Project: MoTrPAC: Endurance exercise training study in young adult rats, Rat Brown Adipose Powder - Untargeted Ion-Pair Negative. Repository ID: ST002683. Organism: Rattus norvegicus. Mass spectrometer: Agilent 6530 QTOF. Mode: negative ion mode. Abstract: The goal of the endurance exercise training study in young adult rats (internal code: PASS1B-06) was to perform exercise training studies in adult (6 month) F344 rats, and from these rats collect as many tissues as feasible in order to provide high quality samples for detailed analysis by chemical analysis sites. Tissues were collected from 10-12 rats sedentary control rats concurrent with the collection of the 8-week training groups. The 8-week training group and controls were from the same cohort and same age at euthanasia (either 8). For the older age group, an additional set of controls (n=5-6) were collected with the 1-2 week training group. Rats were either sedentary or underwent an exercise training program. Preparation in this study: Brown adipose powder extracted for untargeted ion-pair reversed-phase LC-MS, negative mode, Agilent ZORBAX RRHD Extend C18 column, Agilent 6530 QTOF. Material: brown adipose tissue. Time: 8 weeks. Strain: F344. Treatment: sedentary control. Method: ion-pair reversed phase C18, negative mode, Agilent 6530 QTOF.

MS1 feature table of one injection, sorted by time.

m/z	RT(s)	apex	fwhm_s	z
874.581	997	2.3e3	13	-
1006.452	998	2.0e3	6	1
572.313	999	2.5e3	12	1
377.268	999	2.0e3	7	-
380.242	999	2.0e3	9	-
59.015	1005	1.1e4	36	-
417.322	1005	9.8e3	6	1
544.281	1006	5.5e3	25	1
848.550	1006	2.9e3	10	-
1106.472	1007	2.7e3	54	-
767.518	1009	2.5e3	15	-
636.336	1010	7.1e3	6	1
721.314	1010	4.0e3	6	1
806.293	1010	4.0e3	6	1
976.246	1010	2.5e3	6	1
1061.223	1010	2.3e3	6	-
633.363	1010	2.0e3	5	-
891.270	1011	3.5e3	6	-
796.517	1011	2.1e3	13	-
580.382	1012	5.3e3	9	1
602.363	1012	2.2e3	9	-
933.504	1013	2.4e3	49	-
484.278	1014	3.3e3	9	1
793.536	1014	2.9e3	29	-
606.400	1014	2.0e3	10	1
613.384	1015	8.6e3	7	-
577.375	1015	5.6e3	7	1
610.409	1015	3.5e3	8	1
640.372	1016	7.7e3	7	1
1190.446	1017	4.0e3	61	-
626.548	1019	2.6e3	33	1
792.523	1020	2.7e3	18	-
897.491	1020	2.3e3	5	1
613.560	1022	5.8e3	8	1
359.295	1022	5.5e3	6	1
945.488	1022	5.2e3	7	1
463.289	1022	4.9e3	6	1
983.815	1022	3.2e3	9	1
953.041	1022	2.9e3	80	-
1030.466	1022	2.4e3	7	1
756.504	1022	2.2e3	9	1
686.468	1022	2.1e3	7	-
462.200	1022	2.1e3	9	-
465.175	1023	8.4e3	9	1
453.220	1023	7.9e3	8	1
674.495	1023	6.9e3	6	1
895.770	1023	6.0e3	6	1
1029.874	1023	3.8e3	9	1
535.222	1023	3.6e3	6	-
532.248	1023	3.2e3	7	-
1070.809	1023	2.5e3	6	1
753.524	1023	2.2e3	4	-
529.274	1024	2.1e3	7	-
1067.837	1024	2.0e3	8	1
1013.861	1026	2.2e3	16	-
847.531	1027	6.9e3	21	-
615.535	1028	1.0e4	6	1
572.312	1028	3.4e3	9	1
844.559	1028	3.3e3	9	-
1189.444	1029	8.6e3	60	-
476.262	1029	5.1e3	6	-
473.287	1029	3.9e3	7	-
564.345	1029	3.1e3	7	1
668.403	1030	7.4e3	7	1
1011.854	1030	6.5e3	10	1
605.406	1030	4.2e3	6	1
491.192	1030	3.5e3	6	-
479.237	1030	2.8e3	6	-
1055.891	1030	2.4e3	7	1
494.329	1031	2.4e3	5	-
1037.880	1031	2.4e3	8	1
734.621	1033	2.3e3	16	-
886.596	1033	2.1e3	16	-
945.488	1036	8.8e3	6	1
409.311	1036	8.6e3	6	1
1030.467	1036	4.3e3	6	1
1115.444	1036	3.1e3	7	1
446.332	1037	4.3e3	6	1
796.517	1037	3.2e3	6	-
373.311	1037	2.2e3	7	-
463.289	1038	8.5e3	7	1
590.446	1038	5.2e3	6	1
684.398	1038	4.4e3	7	1
621.401	1038	2.9e3	6	1
904.531	1040	3.6e3	49	-
477.307	1040	3.3e3	7	1
651.382	1040	2.6e3	8	1
896.631	1040	2.4e3	21	-
62.990	1040	2.2e3	8	-
886.597	1040	2.2e3	6	-
472.347	1041	6.5e3	7	1
805.567	1042	2.5e3	7	-
811.601	1043	1.1e4	26	-
756.518	1043	3.4e3	17	1
774.531	1043	2.5e3	13	-
328.198	1044	4.0e3	152	-
841.573	1044	3.3e3	27	-
818.588	1044	2.9e3	30	-
857.565	1044	2.6e3	15	-
382.257	1044	2.1e3	5	-
802.614	1045	2.6e3	33	-
955.654	1045	2.6e3	42	-
879.573	1046	6.8e3	9	-
280.159	1046	4.5e3	30	-
839.486	1047	3.1e3	8	-
860.550	1047	2.6e3	23	-
798.533	1047	2.1e3	16	-
335.295	1048	1.0e4	6	1
942.587	1048	6.8e3	24	-
738.515	1048	3.3e3	27	-
701.594	1048	3.2e3	22	-
742.649	1048	3.0e3	26	-
940.611	1048	2.7e3	24	1
598.517	1048	2.2e3	16	-
413.328	1049	4.4e3	26	-
